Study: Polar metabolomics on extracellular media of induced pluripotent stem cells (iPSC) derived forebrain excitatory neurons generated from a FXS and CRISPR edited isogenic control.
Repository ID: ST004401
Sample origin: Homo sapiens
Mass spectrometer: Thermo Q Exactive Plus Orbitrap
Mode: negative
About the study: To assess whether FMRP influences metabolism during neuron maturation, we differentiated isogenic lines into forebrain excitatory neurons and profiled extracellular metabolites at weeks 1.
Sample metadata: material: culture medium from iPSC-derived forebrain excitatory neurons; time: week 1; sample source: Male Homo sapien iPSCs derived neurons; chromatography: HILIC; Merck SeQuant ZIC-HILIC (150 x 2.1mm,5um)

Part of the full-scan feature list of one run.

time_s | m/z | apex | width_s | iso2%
664 | 200.057 | 9.0e4 | 12 | -
664 | 155.035 | 8.9e4 | 6 | -
664 | 156.056 | 8.7e4 | 10 | -
664 | 211.073 | 8.3e4 | 12 | -
664 | 146.054 | 7.7e4 | 23 | -
664 | 169.051 | 7.6e4 | 15 | -
664 | 158.035 | 7.3e4 | 6 | -
664 | 134.071 | 7.2e4 | 38 | -
664 | 104.024 | 6.9e4 | 9 | -
664 | 158.071 | 6.8e4 | 9 | -
664 | 172.051 | 6.5e4 | 15 | -
664 | 176.046 | 6.4e4 | 22 | -
664 | 164.082 | 6.2e4 | 61 | -
664 | 143.035 | 6.2e4 | 6 | -
664 | 170.046 | 5.0e4 | 6 | -
664 | 214.969 | 5.0e4 | 12 | -
664 | 244.084 | 4.8e4 | 9 | -
664 | 336.847 | 4.8e4 | 8 | -
664 | 212.057 | 4.7e4 | 15 | -
664 | 148.062 | 4.7e4 | 23 | -
664 | 338.854 | 4.5e4 | 13 | -
664 | 135.019 | 4.5e4 | 13 | -
664 | 188.093 | 4.5e4 | 9 | -
664 | 147.055 | 4.4e4 | 10 | -
664 | 215.093 | 4.3e4 | 20 | -
664 | 203.057 | 4.3e4 | 23 | -
664 | 186.067 | 4.2e4 | 6 | -
664 | 190.062 | 4.1e4 | 12 | -
664 | 141.020 | 4.1e4 | 6 | -
664 | 227.104 | 4.0e4 | 6 | -
664 | 201.089 | 3.8e4 | 16 | -
664 | 180.077 | 3.7e4 | 7 | -
664 | 200.173 | 3.3e4 | 15 | -
664 | 215.068 | 3.1e4 | 12 | -
664 | 229.073 | 2.9e4 | 6 | -
665 | 96.962 | 2.3e5 | 12 | -
665 | 74.992 | 1.0e5 | 7 | -
665 | 232.874 | 6.7e4 | 19 | -
665 | 253.084 | 5.0e4 | 6 | -
665 | 129.018 | 4.4e4 | 15 | -
